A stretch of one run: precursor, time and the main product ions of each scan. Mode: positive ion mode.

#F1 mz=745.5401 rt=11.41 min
peaks = [(195.0919, 191), (195.1106, 290), (461.3261, 180), (462.3296, 114), (467.3714, 188), (475.3347, 266), (475.3486, 579), (476.3633, 234), (489.3408, 466), (489.3614, 999), (490.3667, 194), (517.4023, 168), (519.3947, 123), (553.5323, 125), (566.5233, 222), (573.4875, 200), (574.5033, 236), (576.7848, 151), (587.4946, 128), (587.5104, 426), (587.5370, 176), (602.5469, 128)]

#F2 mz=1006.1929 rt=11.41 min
peaks = [(281.1115, 323), (312.3045, 430), (315.0218, 323), (324.2033, 430), (356.0573, 307), (374.0372, 307), (378.3542, 430), (399.8778, 354), (473.3226, 323), (512.5374, 476), (519.5698, 338), (522.7142, 707), (691.3094, 369), (716.7152, 430), (720.6492, 999), (736.5540, 323), (752.8449, 446), (766.6994, 492), (801.3275, 323), (976.3825, 338), (1004.1859, 651), (1004.5436, 338)]

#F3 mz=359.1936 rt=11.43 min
peaks = [(158.9639, 999), (319.0503, 840)]

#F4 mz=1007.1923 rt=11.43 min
peaks = [(182.0850, 492), (191.8009, 283), (311.2831, 552), (311.2976, 492), (334.8022, 358), (353.2345, 298), (355.1593, 298), (358.0688, 313), (420.3448, 298), (425.1326, 313), (448.3880, 894), (537.9114, 358), (615.3173, 343), (711.6313, 283), (729.3616, 537), (787.8937, 283), (801.3239, 313), (819.7941, 492), (860.7042, 328), (1005.2496, 313), (1005.3038, 343), (1005.3448, 999)]

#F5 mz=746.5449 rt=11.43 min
peaks = [(181.0848, 149), (195.0948, 319), (195.1065, 161), (195.8682, 146), (214.9097, 143), (467.3773, 300), (475.3299, 498), (481.3941, 168), (489.3458, 585), (489.3636, 999), (489.3873, 220), (490.3554, 216), (490.3727, 170), (490.4325, 161), (503.3613, 150), (551.5284, 501), (565.5161, 344), (573.4528, 154), (573.4846, 535), (573.5167, 262), (602.4380, 242), (605.4753, 209)]

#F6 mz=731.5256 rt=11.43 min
peaks = [(153.0505, 154), (168.0922, 115), (181.0936, 231), (309.2750, 144), (333.2962, 141), (341.2903, 109), (379.1320, 83), (440.3495, 90), (447.3179, 999), (448.3036, 115), (453.3792, 115), (459.2797, 90), (475.3152, 115), (475.3370, 330), (551.5302, 83), (573.5003, 99), (579.5377, 295), (600.5444, 86), (601.5185, 514), (603.5240, 135), (617.3835, 125), (695.6252, 90)]

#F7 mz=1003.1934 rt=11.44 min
peaks = [(238.1199, 524), (277.2710, 475), (285.0438, 442), (341.0372, 426), (342.0139, 426), (345.0264, 491), (357.0778, 999), (359.0616, 442), (367.3688, 426), (430.0915, 802), (433.2562, 835), (441.3400, 459), (466.7711, 475), (507.5444, 459), (531.3660, 606), (621.9431, 409), (716.4775, 720), (760.2647, 459), (762.1652, 409), (848.5617, 655), (866.9474, 442), (939.7894, 442)]

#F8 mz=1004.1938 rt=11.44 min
peaks = [(182.1212, 324), (261.7422, 352), (269.0091, 535), (271.2642, 324), (290.2975, 507), (336.3542, 408), (339.1742, 422), (427.1513, 352), (439.9819, 394), (447.2495, 422), (472.7739, 464), (483.9360, 338), (508.1373, 450), (511.8407, 422), (536.3558, 408), (543.4614, 999), (626.3690, 338), (628.0414, 380), (687.5659, 366), (786.7838, 366), (850.3373, 338), (988.0605, 352)]

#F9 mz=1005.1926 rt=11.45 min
peaks = [(223.0618, 406), (244.8873, 508), (259.1117, 440), (284.2656, 525), (303.7234, 627), (311.2956, 406), (317.1969, 423), (397.7957, 491), (468.9690, 389), (521.1926, 508), (559.5142, 474), (591.3495, 406), (597.5159, 474), (683.4525, 474), (707.5613, 457), (734.5247, 677), (740.7310, 406), (799.3325, 406), (806.2272, 542), (1003.2593, 897), (1003.3490, 897), (1003.5097, 999)]

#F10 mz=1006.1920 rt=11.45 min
peaks = [(240.1127, 710), (245.2325, 657), (301.3479, 631), (354.3398, 920), (407.1218, 920), (408.6566, 552), (467.0904, 631), (519.3464, 552), (523.3972, 604), (528.6865, 526), (550.6144, 973), (561.3882, 894), (641.9673, 999), (653.9816, 657), (695.6227, 973), (705.4863, 579), (720.2592, 631), (803.6354, 736), (864.8083, 710), (969.7060, 552), (1004.2673, 631), (1004.5580, 657)]

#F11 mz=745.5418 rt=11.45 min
peaks = [(155.1069, 59), (181.0816, 189), (181.0909, 74), (195.0967, 485), (239.2393, 91), (453.3520, 61), (461.3222, 110), (467.3775, 60), (468.3721, 76), (475.3280, 60), (475.3558, 183), (489.3559, 999), (490.3642, 380), (503.3750, 68), (540.1577, 76), (551.5461, 59), (572.4727, 113), (573.4886, 157), (574.5028, 93), (587.4993, 177), (702.9761, 91), (703.5825, 62)]

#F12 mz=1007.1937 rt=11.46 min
peaks = [(192.0985, 500), (284.0583, 500), (311.3087, 933), (321.2065, 456), (341.0387, 629), (358.2830, 412), (503.2085, 651), (519.6883, 456), (560.4580, 586), (565.5496, 521), (567.3445, 412), (568.4560, 586), (580.3679, 500), (603.4014, 456), (666.8601, 521), (691.5125, 434), (709.5817, 999), (762.5816, 456), (825.2128, 608), (868.4586, 651), (880.3237, 564), (938.2933, 456)]

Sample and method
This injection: run type: blank; method: UPLC-QTOF DDA MS/MS, 1 uL injection
Title: Zostera 171106 CDWpeak 150-1200mz
MassIVE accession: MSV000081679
